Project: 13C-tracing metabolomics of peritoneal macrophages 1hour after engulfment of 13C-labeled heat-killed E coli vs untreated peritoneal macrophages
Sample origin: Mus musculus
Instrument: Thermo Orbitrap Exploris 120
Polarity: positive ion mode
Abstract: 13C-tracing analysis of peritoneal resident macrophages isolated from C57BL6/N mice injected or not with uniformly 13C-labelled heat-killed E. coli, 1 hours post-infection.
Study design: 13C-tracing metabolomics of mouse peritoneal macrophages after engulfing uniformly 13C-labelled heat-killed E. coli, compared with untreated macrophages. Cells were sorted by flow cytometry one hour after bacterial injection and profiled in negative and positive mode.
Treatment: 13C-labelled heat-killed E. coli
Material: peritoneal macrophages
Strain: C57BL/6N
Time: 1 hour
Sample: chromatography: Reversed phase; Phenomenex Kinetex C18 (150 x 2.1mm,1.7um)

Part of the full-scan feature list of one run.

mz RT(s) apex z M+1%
308.890 35 8.0e4 - -
806.815 35 7.8e4 - -
281.904 35 7.4e4 - -
303.897 35 7.2e4 - -
361.890 35 7.2e4 - -
440.869 35 1.1e6 - -
372.882 35 1.0e6 1 7
508.857 35 8.8e5 1 10
644.832 35 6.2e5 - -
696.847 35 5.7e5 - -
628.859 35 5.5e5 - -
712.820 35 5.3e5 - -
764.834 35 4.8e5 - -
780.807 35 4.5e5 - -
707.842 35 4.4e5 - -
189.160 35 4.1e5 - -
665.862 35 4.1e5 - -
699.855 35 3.7e5 - -
733.849 35 3.6e5 - -
631.868 35 3.1e5 - -
832.822 35 3.0e5 - -
767.842 35 2.9e5 - -
191.077 35 2.6e5 - -
835.830 35 2.5e5 - -
639.854 35 2.0e5 - -
177.061 35 2.0e5 - -
327.051 35 1.9e5 - -
903.818 35 1.8e5 - -
869.824 35 1.8e5 - -
597.874 35 1.8e5 - -
937.811 35 1.6e5 - -
169.095 35 1.3e5 - -
225.915 35 1.3e5 - -
302.899 35 1.2e5 - -
313.036 35 1.1e5 - -
204.957 35 1.1e5 - -
708.343 35 1.0e5 - -
476.907 35 9.8e4 - -
674.349 35 9.6e4 - -
259.064 35 9.5e4 - -
245.048 35 8.0e4 - -
463.027 35 7.7e4 - -
389.884 35 6.5e4 - -
202.078 35 1.2e6 - -
940.820 35 1.1e6 - -
703.365 35 8.3e5 - -
805.347 35 7.5e5 - -
576.844 35 7.2e5 1 12
873.334 35 6.1e5 - -
608.869 35 5.6e5 - -
635.378 35 5.5e5 - -
907.328 35 5.4e5 2 129
775.829 35 4.6e5 - -
741.836 35 4.5e5 1 27
85.651 35 4.4e5 - -
809.823 35 4.1e5 1 25
673.848 35 3.9e5 - -
219.083 35 3.8e5 - -
941.322 35 3.8e5 - -
601.384 35 3.6e5 - -
843.816 35 3.6e5 - -
877.810 35 3.4e5 - -
848.794 35 3.3e5 - -
911.804 35 2.9e5 - -
197.101 35 2.6e5 - -
801.836 35 2.4e5 - -
140.068 35 2.3e5 - -
916.782 35 2.1e5 - -
945.798 35 1.9e5 - -
749.822 35 1.7e5 - -
715.829 35 1.7e5 - -
181.139 35 1.5e5 - -
567.390 35 1.4e5 - -
156.042 35 1.4e5 - -
181.083 35 1.3e5 - -
776.330 35 1.2e5 - -
912.306 35 1.2e5 - -
442.870 35 1.1e5 - -
195.063 35 1.1e5 - -
287.070 35 9.1e4 - -
355.058 35 9.1e4 - -
185.115 35 8.9e4 - -
646.833 35 8.7e4 - -
223.130 35 8.0e4 - -
676.857 36 1.6e6 1 15
778.838 36 1.6e6 1 18
744.845 36 1.6e6 - -
718.838 36 1.5e6 - -
582.863 36 1.5e6 1 12
812.832 36 1.5e6 1 17
310.913 36 1.4e6 - -
786.825 36 1.4e6 1 13
642.863 36 1.2e6 1 12
425.215 36 1.2e6 1 21
846.826 36 1.2e6 - -
854.813 36 1.2e6 - -
974.814 36 1.1e6 - -
880.819 36 1.0e6 - -
737.359 36 9.2e5 - -
914.813 36 8.3e5 - -
174.938 36 8.2e5 - -
771.353 36 8.1e5 2 142
839.340 36 7.7e5 2 120
669.372 36 7.7e5 2 42
948.807 36 7.2e5 - -
70.542 36 6.6e5 - -
78.096 36 6.4e5 - -
922.800 36 6.0e5 - -
684.844 36 5.5e5 - -
106.951 36 5.1e5 - -
745.346 36 4.8e5 - -
820.819 36 4.7e5 - -
847.327 36 4.6e5 - -
813.333 36 4.1e5 2 61
711.353 36 3.8e5 2 53
365.193 36 3.8e5 - -
779.340 36 3.8e5 2 75
677.359 36 3.5e5 2 68
93.205 36 3.4e5 - -
881.321 36 3.4e5 - -
258.899 36 2.5e5 - -
915.314 36 2.5e5 - -
643.365 36 2.4e5 2 61
783.816 36 2.3e5 - -
74.319 36 2.0e5 - -
441.188 36 1.9e5 - -
100.759 36 1.9e5 - -
888.807 36 1.8e5 - -
265.112 36 1.8e5 - -
293.209 36 1.7e5 - -
851.803 36 1.5e5 - -
122.925 36 1.4e5 - -
878.312 36 1.4e5 - -
574.876 36 1.2e5 - -
195.099 36 1.0e5 - -
321.240 36 1.0e5 - -
182.078 36 8.2e4 - -
660.806 36 8.1e4 - -
167.068 36 7.1e4 - -
193.131 36 6.8e4 - -
351.057 36 1.2e6 - -
419.045 36 9.3e5 - -
487.032 36 6.5e5 - -
555.020 36 6.3e5 - -
765.837 36 4.0e5 - -
629.862 36 3.8e5 - -
731.843 36 3.5e5 - -
277.062 36 3.1e5 - -
697.849 36 3.1e5 - -
144.063 36 2.5e5 - -
319.224 36 1.1e5 - -
666.826 36 9.8e4 - -
291.193 36 9.0e4 - -
561.875 36 8.5e4 - -
299.044 36 2.1e5 - -
198.862 36 1.4e6 - -
206.894 36 1.4e6 - -
96.922 36 9.3e5 - -
208.891 36 8.1e5 - -
191.040 36 5.9e5 - -
398.987 36 5.4e5 - -
169.058 36 4.1e5 - -
106.050 36 3.0e5 - -
458.943 36 3.0e5 - -
456.946 36 2.9e5 - -
400.984 36 2.9e5 - -
177.025 36 2.3e5 - -
150.014 36 2.3e5 - -
133.061 36 2.0e5 - -
122.081 36 1.9e5 - -
222.868 36 1.8e5 - -
155.043 36 1.6e5 - -
210.888 36 1.4e5 - -
207.972 36 8.4e4 - -
196.865 37 1.3e6 - -
138.907 37 1.2e6 - -
147.076 37 1.1e6 - -
140.904 37 7.5e5 - -
169.986 37 3.4e5 - -
130.050 37 2.9e5 - -
84.045 37 2.7e5 - -
90.055 37 2.5e5 - -
119.086 37 2.3e5 - -
134.045 37 2.1e5 - -
120.066 37 2.0e5 - -
108.084 37 1.8e5 - -
148.004 37 1.7e5 - -
76.039 37 1.4e5 - -
271.965 37 1.4e5 - -
164.029 37 1.3e5 - -
365.105 37 1.3e5 - -
101.096 37 1.0e5 - -
184.073 37 1.0e5 - -
164.128 37 8.7e4 - -
268.773 37 7.1e4 - -
148.060 37 7.9e5 1 11
84.081 37 6.5e5 - -
192.024 37 3.3e5 - -
248.197 37 1.9e5 - -
126.022 37 1.9e5 - -
